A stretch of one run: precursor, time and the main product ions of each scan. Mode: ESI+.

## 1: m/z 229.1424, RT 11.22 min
m/z (Th) | 80.949 | 112.051 | 114.095 | 119.977 | 148.094 | 160.086 | 163.960 | 172.795 | 189.116 | 229.144
norm. int. | 16 | 8 | 10 | 8 | 8 | 10 | 7 | 7 | 8 | 100

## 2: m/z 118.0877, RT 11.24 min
m/z (Th) | 112.953 | 118.088
norm. int. | 4 | 100

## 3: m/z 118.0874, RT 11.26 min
m/z (Th) | 76.932 | 94.941 | 118.087
norm. int. | 4 | 3 | 100

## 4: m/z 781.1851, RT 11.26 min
m/z (Th) | 223.070 | 297.074 | 299.068 | 301.057 | 357.067 | 371.096 | 372.112 | 373.103 | 778.239 | 781.188
norm. int. | 9 | 10 | 21 | 9 | 11 | 13 | 14 | 13 | 9 | 100

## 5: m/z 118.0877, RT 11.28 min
m/z (Th) | 94.944 | 118.086
norm. int. | 10 | 100

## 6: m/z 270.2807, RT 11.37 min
m/z (Th) | 96.920 | 128.881 | 136.100 | 185.888 | 190.901 | 226.265 | 268.261
norm. int. | 32 | 95 | 71 | 61 | 100 | 74 | 66

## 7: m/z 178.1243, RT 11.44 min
m/z (Th) | 97.077 | 107.085 | 115.971 | 135.928 | 171.058 | 178.124
norm. int. | 7 | 10 | 17 | 6 | 6 | 100

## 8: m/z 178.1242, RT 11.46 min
m/z (Th) | 80.946 | 91.054 | 101.094 | 135.921 | 140.093 | 153.940 | 153.950 | 171.953 | 173.952 | 178.124
norm. int. | 10 | 9 | 9 | 11 | 7 | 13 | 15 | 9 | 5 | 100

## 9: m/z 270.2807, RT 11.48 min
m/z (Th) | 82.947 | 124.032 | 135.002 | 204.936 | 211.208 | 226.253 | 241.874 | 251.200 | 268.272 | 270.283
norm. int. | 11 | 10 | 10 | 16 | 11 | 12 | 22 | 14 | 12 | 100

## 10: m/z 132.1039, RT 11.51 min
m/z (Th) | 86.097 | 87.100 | 99.000 | 106.014 | 111.021 | 117.959 | 121.968 | 132.103
norm. int. | 39 | 10 | 5 | 11 | 11 | 8 | 23 | 100

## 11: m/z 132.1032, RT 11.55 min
m/z (Th) | 86.098 | 87.101 | 101.011 | 116.058 | 117.972 | 120.033 | 121.026 | 121.968 | 132.103
norm. int. | 65 | 9 | 8 | 11 | 8 | 12 | 16 | 16 | 100

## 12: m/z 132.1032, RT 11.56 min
m/z (Th) | 86.098 | 97.010 | 100.010 | 107.010 | 109.021 | 111.023 | 120.024 | 121.963 | 123.966 | 132.102
norm. int. | 87 | 12 | 7 | 6 | 12 | 11 | 6 | 9 | 5 | 100

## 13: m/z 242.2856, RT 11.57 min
m/z (Th) | 99.118 | 125.034 | 133.975 | 175.039 | 197.992 | 203.092 | 220.883 | 226.219 | 242.286
norm. int. | 7 | 10 | 9 | 9 | 9 | 10 | 4 | 10 | 100

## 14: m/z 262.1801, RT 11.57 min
m/z (Th) | 82.948 | 108.081 | 194.948 | 212.900 | 220.137 | 221.166 | 231.028 | 238.010 | 242.006 | 262.182
norm. int. | 8 | 8 | 12 | 13 | 11 | 8 | 13 | 9 | 7 | 100

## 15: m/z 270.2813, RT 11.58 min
m/z (Th) | 107.060 | 123.941 | 136.066 | 182.096 | 189.118 | 226.101 | 243.116 | 251.141 | 253.090 | 270.282
norm. int. | 9 | 8 | 13 | 8 | 11 | 13 | 9 | 9 | 8 | 100

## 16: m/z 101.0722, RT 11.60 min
m/z (Th) | 76.932 | 101.072
norm. int. | 6 | 100

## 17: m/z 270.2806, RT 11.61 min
m/z (Th) | 102.065 | 111.105 | 203.137 | 230.139 | 240.250 | 242.001 | 244.953 | 245.872 | 268.267 | 270.281
norm. int. | 8 | 7 | 10 | 6 | 8 | 7 | 9 | 9 | 11 | 100

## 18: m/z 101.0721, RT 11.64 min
m/z (Th) | 89.003 | 98.009 | 101.072
norm. int. | 3 | 13 | 100

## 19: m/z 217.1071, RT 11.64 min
m/z (Th) | 80.950 | 131.087 | 136.055 | 153.938 | 174.962 | 175.096 | 217.107
norm. int. | 11 | 8 | 9 | 8 | 14 | 9 | 100

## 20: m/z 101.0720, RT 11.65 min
m/z (Th) | 88.006 | 89.002 | 98.008 | 99.008 | 101.072
norm. int. | 5 | 5 | 3 | 6 | 100

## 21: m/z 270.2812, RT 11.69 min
m/z (Th) | 156.099 | 191.095 | 192.186 | 224.113 | 225.127 | 226.246 | 229.128 | 268.261 | 270.279
norm. int. | 11 | 9 | 5 | 7 | 7 | 5 | 9 | 8 | 100

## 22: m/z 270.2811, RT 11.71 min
m/z (Th) | 126.136 | 135.006 | 148.093 | 193.150 | 232.984 | 268.266 | 270.283
norm. int. | 5 | 13 | 5 | 6 | 6 | 8 | 100

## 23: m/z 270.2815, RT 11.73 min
m/z (Th) | 83.085 | 116.974 | 149.093 | 186.006 | 189.118 | 230.862 | 267.083 | 270.279
norm. int. | 11 | 8 | 6 | 7 | 9 | 6 | 4 | 100

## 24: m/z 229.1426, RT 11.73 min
m/z (Th) | 116.952 | 130.090 | 145.955 | 169.163 | 184.089 | 229.142
norm. int. | 5 | 11 | 17 | 13 | 9 | 100

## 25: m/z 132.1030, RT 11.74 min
m/z (Th) | 80.941 | 86.099 | 91.000 | 97.010 | 101.018 | 107.016 | 111.021 | 120.031 | 121.968 | 132.104
norm. int. | 8 | 70 | 10 | 12 | 18 | 16 | 44 | 50 | 8 | 100

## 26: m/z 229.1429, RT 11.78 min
m/z (Th) | 84.084 | 109.049 | 131.084 | 145.955 | 187.986 | 212.134 | 229.144
norm. int. | 7 | 9 | 9 | 10 | 10 | 6 | 100

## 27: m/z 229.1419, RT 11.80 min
m/z (Th) | 139.988 | 145.953 | 148.093 | 150.065 | 151.148 | 186.981 | 189.117 | 190.900 | 210.086 | 229.142
norm. int. | 7 | 5 | 7 | 5 | 5 | 8 | 12 | 5 | 6 | 100

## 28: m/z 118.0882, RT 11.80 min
m/z (Th) | 117.063 | 117.958 | 118.088 | 118.127
norm. int. | 10 | 5 | 100 | 6

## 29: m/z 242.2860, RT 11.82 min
m/z (Th) | 85.106 | 87.044 | 107.969 | 183.103 | 184.984 | 185.888 | 201.094 | 233.897 | 242.285
norm. int. | 4 | 4 | 5 | 5 | 6 | 3 | 3 | 4 | 100

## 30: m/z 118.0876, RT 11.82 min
m/z (Th) | 108.520 | 118.088
norm. int. | 16 | 100

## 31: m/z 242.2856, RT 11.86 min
m/z (Th) | 85.103 | 126.136 | 144.104 | 148.030 | 160.900 | 165.110 | 175.040 | 188.002 | 214.137 | 242.287
norm. int. | 5 | 10 | 9 | 6 | 5 | 8 | 4 | 12 | 6 | 100

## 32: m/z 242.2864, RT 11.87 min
m/z (Th) | 106.953 | 178.170 | 199.223 | 206.987 | 228.901 | 242.287
norm. int. | 6 | 6 | 6 | 7 | 7 | 100

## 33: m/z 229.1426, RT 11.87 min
m/z (Th) | 116.975 | 119.974 | 143.004 | 167.095 | 174.080 | 187.997 | 211.081 | 229.143
norm. int. | 6 | 13 | 5 | 8 | 5 | 9 | 6 | 100

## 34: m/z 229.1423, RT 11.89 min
m/z (Th) | 97.102 | 114.948 | 119.048 | 119.975 | 138.968 | 142.988 | 148.954 | 153.046 | 159.972 | 229.141
norm. int. | 8 | 7 | 8 | 7 | 5 | 5 | 6 | 6 | 7 | 100

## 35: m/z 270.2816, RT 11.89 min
m/z (Th) | 80.949 | 114.106 | 135.002 | 155.109 | 186.094 | 187.119 | 227.261 | 231.168 | 253.136 | 270.280
norm. int. | 6 | 7 | 13 | 5 | 8 | 6 | 6 | 8 | 7 | 100

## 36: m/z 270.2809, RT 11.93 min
m/z (Th) | 135.006 | 136.039 | 151.095 | 191.962 | 206.921 | 209.019 | 226.257 | 242.250 | 268.273 | 270.282
norm. int. | 6 | 4 | 9 | 4 | 3 | 4 | 7 | 4 | 7 | 100

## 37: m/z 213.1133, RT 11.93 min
m/z (Th) | 89.062 | 130.088 | 139.073 | 145.048 | 170.193 | 172.063 | 213.115
norm. int. | 10 | 100 | 6 | 7 | 24 | 5 | 47

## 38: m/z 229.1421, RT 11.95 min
m/z (Th) | 80.948 | 124.089 | 142.992 | 147.911 | 148.092 | 153.139 | 175.152 | 184.897 | 189.119 | 229.141
norm. int. | 7 | 8 | 9 | 8 | 14 | 7 | 11 | 9 | 11 | 100

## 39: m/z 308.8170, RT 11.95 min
m/z (Th) | 80.949 | 82.947 | 90.980 | 138.905 | 140.905 | 163.084 | 189.124 | 268.084 | 270.280 | 302.683
norm. int. | 100 | 38 | 24 | 62 | 60 | 24 | 36 | 25 | 61 | 33

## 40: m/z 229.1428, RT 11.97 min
m/z (Th) | 119.977 | 121.970 | 148.099 | 164.974 | 167.068 | 186.962 | 188.978 | 190.100 | 211.130 | 229.143
norm. int. | 12 | 8 | 10 | 5 | 7 | 14 | 6 | 7 | 16 | 100

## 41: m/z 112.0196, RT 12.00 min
m/z (Th) | 79.000 | 88.005 | 89.002 | 97.012 | 98.008 | 100.014 | 106.016 | 107.014 | 108.029 | 109.019
norm. int. | 21 | 62 | 19 | 100 | 22 | 26 | 27 | 44 | 16 | 75

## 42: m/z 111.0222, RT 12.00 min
m/z (Th) | 88.005 | 97.010 | 100.014 | 106.014 | 107.014 | 109.021 | 111.020
norm. int. | 83 | 100 | 33 | 46 | 15 | 41 | 11

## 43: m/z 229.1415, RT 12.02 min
m/z (Th) | 119.977 | 130.089 | 163.964 | 173.072 | 181.979 | 187.124 | 187.995 | 211.131 | 212.174 | 229.143
norm. int. | 6 | 7 | 7 | 10 | 8 | 12 | 7 | 7 | 7 | 100

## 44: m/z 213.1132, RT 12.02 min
m/z (Th) | 116.059 | 129.053 | 130.088 | 145.045 | 153.162 | 158.089 | 170.124 | 170.190 | 195.122 | 213.113
norm. int. | 8 | 14 | 100 | 8 | 6 | 6 | 8 | 6 | 10 | 66

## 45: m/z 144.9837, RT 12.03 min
m/z (Th) | 85.047 | 117.978 | 121.967 | 131.961 | 144.984
norm. int. | 5 | 6 | 100 | 20 | 65

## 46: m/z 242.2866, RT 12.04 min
m/z (Th) | 80.945 | 90.976 | 125.029 | 135.057 | 183.117 | 217.995 | 226.102 | 228.193 | 240.240 | 242.286
norm. int. | 13 | 8 | 11 | 10 | 8 | 8 | 10 | 18 | 8 | 100

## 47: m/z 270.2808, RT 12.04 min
m/z (Th) | 80.950 | 111.118 | 126.134 | 179.071 | 184.888 | 229.000 | 232.811 | 270.281
norm. int. | 17 | 12 | 11 | 8 | 9 | 9 | 6 | 100

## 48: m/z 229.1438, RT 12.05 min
m/z (Th) | 112.054 | 129.973 | 142.994 | 148.088 | 153.140 | 181.976 | 186.117 | 190.910 | 211.128 | 229.140
norm. int. | 7 | 7 | 9 | 7 | 8 | 16 | 7 | 9 | 12 | 100

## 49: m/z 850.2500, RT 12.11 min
m/z (Th) | 223.068 | 281.052 | 299.063 | 355.072 | 356.071 | 359.028 | 371.100 | 372.104 | 445.122 | 850.256
norm. int. | 33 | 30 | 43 | 70 | 34 | 28 | 100 | 36 | 44 | 37

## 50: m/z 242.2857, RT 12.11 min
m/z (Th) | 85.103 | 140.899 | 167.144 | 168.009 | 175.115 | 180.979 | 184.884 | 218.013 | 242.286
norm. int. | 8 | 6 | 8 | 5 | 7 | 7 | 9 | 7 | 100

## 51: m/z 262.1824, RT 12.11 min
m/z (Th) | 85.039 | 115.966 | 178.159 | 189.100 | 207.896 | 221.162 | 222.124 | 238.075 | 245.129 | 262.182
norm. int. | 7 | 7 | 8 | 13 | 7 | 6 | 9 | 10 | 7 | 100

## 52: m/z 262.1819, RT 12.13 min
m/z (Th) | 80.949 | 146.081 | 161.098 | 220.102 | 238.887 | 245.154 | 262.184
norm. int. | 7 | 11 | 13 | 12 | 15 | 8 | 100

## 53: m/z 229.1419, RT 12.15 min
m/z (Th) | 80.947 | 95.087 | 116.067 | 119.978 | 147.957 | 148.087 | 163.003 | 188.974 | 211.122 | 229.143
norm. int. | 9 | 9 | 8 | 14 | 8 | 16 | 11 | 9 | 21 | 100

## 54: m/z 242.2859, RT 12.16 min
m/z (Th) | 106.951 | 125.034 | 159.095 | 160.916 | 206.030 | 210.890 | 223.145 | 226.177 | 230.874 | 242.286
norm. int. | 4 | 4 | 4 | 3 | 3 | 4 | 4 | 4 | 5 | 100

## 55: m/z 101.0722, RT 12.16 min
m/z (Th) | 100.073 | 101.072
norm. int. | 10 | 100

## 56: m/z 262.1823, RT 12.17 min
m/z (Th) | 80.953 | 90.975 | 161.090 | 165.094 | 178.880 | 188.067 | 216.131 | 228.900 | 239.885 | 262.182
norm. int. | 9 | 8 | 9 | 8 | 8 | 8 | 12 | 8 | 8 | 100

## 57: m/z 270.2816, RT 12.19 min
m/z (Th) | 157.088 | 167.144 | 175.007 | 192.005 | 201.071 | 203.136 | 213.138 | 233.051 | 268.256 | 270.282
norm. int. | 5 | 6 | 6 | 6 | 5 | 7 | 7 | 5 | 9 | 100

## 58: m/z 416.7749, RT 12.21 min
m/z (Th) | 80.949 | 82.947 | 184.884 | 188.905 | 190.910 | 198.890 | 206.929 | 414.242 | 414.335 | 415.207
norm. int. | 100 | 20 | 8 | 10 | 12 | 8 | 8 | 9 | 9 | 12

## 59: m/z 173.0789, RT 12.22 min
m/z (Th) | 113.063 | 130.053 | 173.081
norm. int. | 9 | 10 | 100

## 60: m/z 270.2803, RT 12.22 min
m/z (Th) | 82.947 | 129.870 | 212.125 | 213.213 | 226.251 | 231.130 | 246.000 | 254.251 | 268.269 | 270.282
norm. int. | 13 | 11 | 11 | 11 | 10 | 13 | 8 | 12 | 11 | 100

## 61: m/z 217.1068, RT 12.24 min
m/z (Th) | 80.951 | 90.977 | 133.934 | 151.945 | 159.095 | 217.106
norm. int. | 19 | 9 | 17 | 10 | 12 | 100

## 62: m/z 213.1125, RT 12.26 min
m/z (Th) | 83.087 | 130.089 | 144.979 | 145.043 | 153.094 | 154.995 | 156.104 | 175.894 | 196.081 | 213.114
norm. int. | 11 | 77 | 9 | 8 | 6 | 9 | 8 | 17 | 6 | 100

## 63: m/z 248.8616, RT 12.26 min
m/z (Th) | 80.950 | 107.968 | 124.089 | 125.089 | 137.969 | 165.117 | 191.072 | 247.230
norm. int. | 47 | 9 | 100 | 14 | 9 | 7 | 7 | 7

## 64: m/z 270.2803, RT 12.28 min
m/z (Th) | 82.944 | 125.024 | 135.000 | 186.228 | 188.115 | 189.114 | 229.020 | 268.269 | 270.282
norm. int. | 10 | 10 | 25 | 9 | 12 | 8 | 6 | 13 | 100

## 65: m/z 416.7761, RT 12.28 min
m/z (Th) | 80.949 | 82.946 | 90.976 | 107.970 | 208.915 | 248.858 | 249.872 | 327.174 | 415.200 | 415.231
norm. int. | 100 | 10 | 13 | 15 | 18 | 11 | 12 | 10 | 16 | 24

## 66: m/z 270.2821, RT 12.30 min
m/z (Th) | 136.088 | 164.930 | 168.983 | 210.976 | 226.257 | 228.255 | 229.009 | 254.145 | 265.052 | 270.279
norm. int. | 9 | 9 | 6 | 9 | 8 | 7 | 8 | 8 | 7 | 100

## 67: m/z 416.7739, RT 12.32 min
m/z (Th) | 80.935 | 80.949 | 82.946 | 90.979 | 120.093 | 138.134 | 190.908 | 287.163 | 375.015 | 415.220
norm. int. | 13 | 100 | 23 | 13 | 14 | 14 | 39 | 14 | 14 | 29

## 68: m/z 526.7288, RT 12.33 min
m/z (Th) | 82.947 | 190.903 | 191.902 | 206.925 | 315.991 | 351.004 | 358.163 | 483.985 | 524.325 | 524.882
norm. int. | 6 | 100 | 16 | 6 | 8 | 7 | 6 | 5 | 16 | 6

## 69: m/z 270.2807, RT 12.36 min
m/z (Th) | 125.023 | 135.004 | 138.908 | 168.045 | 186.967 | 188.909 | 211.026 | 225.110 | 226.250 | 270.281
norm. int. | 13 | 16 | 10 | 7 | 5 | 7 | 6 | 9 | 7 | 100

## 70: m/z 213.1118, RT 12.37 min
m/z (Th) | 127.085 | 130.087 | 131.932 | 135.118 | 154.086 | 155.112 | 172.074 | 194.949 | 195.128 | 213.116
norm. int. | 13 | 42 | 9 | 13 | 14 | 10 | 11 | 11 | 12 | 100

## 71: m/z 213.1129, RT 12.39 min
m/z (Th) | 128.032 | 130.085 | 131.087 | 154.988 | 166.099 | 170.188 | 172.097 | 183.962 | 213.111
norm. int. | 6 | 73 | 9 | 10 | 8 | 15 | 8 | 5 | 100

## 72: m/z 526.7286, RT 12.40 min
m/z (Th) | 80.949 | 190.904 | 192.090 | 208.913 | 246.078 | 284.821 | 342.773 | 361.755 | 523.518 | 523.855
norm. int. | 33 | 100 | 13 | 24 | 11 | 16 | 11 | 12 | 15 | 11

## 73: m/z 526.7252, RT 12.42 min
m/z (Th) | 98.920 | 170.028 | 190.905 | 196.867 | 202.042 | 228.884 | 304.826 | 342.782 | 375.171 | 524.297
norm. int. | 12 | 12 | 100 | 20 | 12 | 12 | 13 | 12 | 13 | 17

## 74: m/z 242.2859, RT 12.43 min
m/z (Th) | 100.118 | 115.967 | 133.970 | 171.105 | 175.002 | 179.978 | 184.886 | 201.979 | 210.882 | 242.286
norm. int. | 4 | 9 | 6 | 8 | 6 | 12 | 9 | 5 | 4 | 100

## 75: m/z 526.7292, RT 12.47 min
m/z (Th) | 80.948 | 140.070 | 188.916 | 190.902 | 191.900 | 204.184 | 205.042 | 208.915 | 356.748 | 472.570
norm. int. | 20 | 10 | 12 | 100 | 11 | 10 | 14 | 32 | 19 | 11

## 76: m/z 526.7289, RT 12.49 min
m/z (Th) | 90.981 | 120.061 | 161.024 | 184.892 | 190.904 | 206.899 | 208.916 | 216.923 | 268.828 | 390.770
norm. int. | 18 | 15 | 13 | 15 | 100 | 25 | 28 | 15 | 13 | 18

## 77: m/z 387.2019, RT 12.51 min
m/z (Th) | 162.908 | 184.890 | 241.067 | 282.832 | 317.214 | 327.216 | 385.176 | 385.257 | 385.290 | 387.197
norm. int. | 11 | 15 | 11 | 11 | 11 | 10 | 27 | 35 | 27 | 100

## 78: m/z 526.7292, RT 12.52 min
m/z (Th) | 84.120 | 141.105 | 190.902 | 191.898 | 208.911 | 296.127 | 357.839 | 358.956 | 491.301 | 524.096
norm. int. | 21 | 17 | 100 | 14 | 32 | 17 | 13 | 20 | 14 | 13

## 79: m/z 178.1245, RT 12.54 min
m/z (Th) | 91.056 | 119.050 | 121.043 | 136.082 | 150.106 | 171.947 | 178.125
norm. int. | 14 | 37 | 11 | 4 | 11 | 9 | 100

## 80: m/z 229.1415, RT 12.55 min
m/z (Th) | 116.952 | 144.990 | 148.090 | 149.073 | 182.158 | 186.976 | 187.994 | 212.160 | 229.140
norm. int. | 8 | 5 | 6 | 10 | 8 | 6 | 9 | 6 | 100

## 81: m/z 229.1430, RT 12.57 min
m/z (Th) | 95.051 | 133.080 | 148.091 | 164.970 | 186.989 | 206.012 | 211.132 | 213.092 | 213.992 | 229.139
norm. int. | 4 | 4 | 5 | 5 | 4 | 3 | 17 | 4 | 3 | 100

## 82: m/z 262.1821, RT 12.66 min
m/z (Th) | 82.948 | 102.996 | 115.055 | 132.973 | 140.901 | 170.112 | 190.094 | 204.115 | 205.123 | 262.182
norm. int. | 5 | 5 | 5 | 4 | 6 | 7 | 5 | 7 | 6 | 100

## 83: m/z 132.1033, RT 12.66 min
m/z (Th) | 86.099 | 106.014 | 112.020 | 121.026 | 121.969 | 132.104
norm. int. | 30 | 12 | 17 | 9 | 54 | 100

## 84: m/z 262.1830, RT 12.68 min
m/z (Th) | 86.095 | 128.066 | 135.007 | 136.088 | 162.115 | 194.022 | 205.116 | 220.169 | 243.890 | 262.179
norm. int. | 4 | 3 | 5 | 3 | 3 | 3 | 4 | 3 | 3 | 100

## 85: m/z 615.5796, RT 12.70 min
m/z (Th) | 184.893 | 206.144 | 218.918 | 250.153 | 364.907 | 383.013 | 400.747 | 611.903 | 612.892 | 615.582
norm. int. | 2 | 3 | 3 | 2 | 3 | 2 | 2 | 3 | 3 | 100

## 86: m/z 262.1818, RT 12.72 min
m/z (Th) | 80.948 | 196.872 | 204.006 | 205.049 | 205.120 | 227.019 | 233.904 | 238.877 | 245.150 | 262.182
norm. int. | 6 | 3 | 4 | 5 | 4 | 4 | 3 | 4 | 4 | 100

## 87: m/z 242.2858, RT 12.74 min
m/z (Th) | 80.949 | 82.947 | 162.907 | 184.115 | 184.980 | 199.236 | 240.226 | 242.287
norm. int. | 6 | 9 | 9 | 9 | 9 | 11 | 5 | 100

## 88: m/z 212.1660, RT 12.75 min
m/z (Th) | 96.925 | 130.089 | 131.068 | 131.092 | 132.085 | 141.130 | 152.002 | 153.167 | 182.101 | 200.080
norm. int. | 11 | 100 | 9 | 20 | 8 | 10 | 10 | 18 | 11 | 11

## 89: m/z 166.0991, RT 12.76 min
m/z (Th) | 80.951 | 124.088 | 125.084 | 148.092 | 148.115 | 149.061 | 166.101
norm. int. | 33 | 82 | 9 | 18 | 9 | 14 | 100

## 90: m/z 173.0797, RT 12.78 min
m/z (Th) | 97.065 | 131.927 | 173.080
norm. int. | 9 | 8 | 100

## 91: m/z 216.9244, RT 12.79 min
m/z (Th) | 80.949 | 90.978 | 171.079 | 174.959 | 176.095 | 193.997 | 215.260 | 216.925
norm. int. | 100 | 11 | 11 | 9 | 9 | 13 | 6 | 8

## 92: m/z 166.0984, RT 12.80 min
m/z (Th) | 80.951 | 82.943 | 83.062 | 84.044 | 109.060 | 124.089 | 125.084 | 148.089 | 150.072 | 166.098
norm. int. | 8 | 6 | 16 | 6 | 3 | 27 | 11 | 21 | 9 | 100

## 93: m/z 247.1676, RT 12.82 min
m/z (Th) | 80.949 | 124.088 | 135.980 | 148.091 | 162.040 | 181.980 | 190.126 | 204.989 | 225.014 | 247.169
norm. int. | 30 | 100 | 12 | 8 | 11 | 10 | 8 | 8 | 8 | 59

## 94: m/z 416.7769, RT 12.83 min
m/z (Th) | 80.949 | 82.944 | 107.968 | 132.986 | 190.903 | 208.966 | 216.934 | 233.000 | 302.071 | 414.381
norm. int. | 100 | 9 | 14 | 14 | 9 | 9 | 10 | 10 | 9 | 10

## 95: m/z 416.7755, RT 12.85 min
m/z (Th) | 80.949 | 90.979 | 96.922 | 180.875 | 190.913 | 191.908 | 299.864 | 415.102 | 415.188 | 415.222
norm. int. | 100 | 10 | 7 | 8 | 18 | 8 | 9 | 9 | 8 | 14

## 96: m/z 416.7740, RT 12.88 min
m/z (Th) | 80.949 | 82.947 | 90.976 | 130.087 | 190.903 | 208.918 | 297.072 | 357.139 | 415.033 | 415.190
norm. int. | 100 | 25 | 23 | 10 | 18 | 12 | 11 | 12 | 12 | 12

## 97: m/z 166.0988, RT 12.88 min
m/z (Th) | 80.949 | 120.079 | 123.080 | 124.069 | 124.089 | 124.834 | 125.087 | 149.089 | 150.116 | 166.099
norm. int. | 10 | 9 | 8 | 16 | 6 | 18 | 18 | 8 | 11 | 100

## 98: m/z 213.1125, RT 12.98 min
m/z (Th) | 83.087 | 97.102 | 130.086 | 131.088 | 149.942 | 157.108 | 170.196 | 179.088 | 209.985 | 213.111
norm. int. | 11 | 18 | 100 | 17 | 12 | 7 | 23 | 6 | 7 | 72

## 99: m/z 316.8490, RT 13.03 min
m/z (Th) | 80.949 | 107.966 | 137.098 | 148.938 | 150.937 | 190.898 | 206.895 | 251.860 | 256.126 | 315.183
norm. int. | 100 | 13 | 13 | 19 | 41 | 13 | 16 | 14 | 14 | 22

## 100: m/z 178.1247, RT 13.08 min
m/z (Th) | 104.992 | 119.052 | 137.106 | 137.926 | 150.096 | 153.937 | 159.969 | 171.949 | 178.122
norm. int. | 15 | 24 | 5 | 7 | 11 | 12 | 14 | 8 | 100

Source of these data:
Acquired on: maXis
Run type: blank
Study: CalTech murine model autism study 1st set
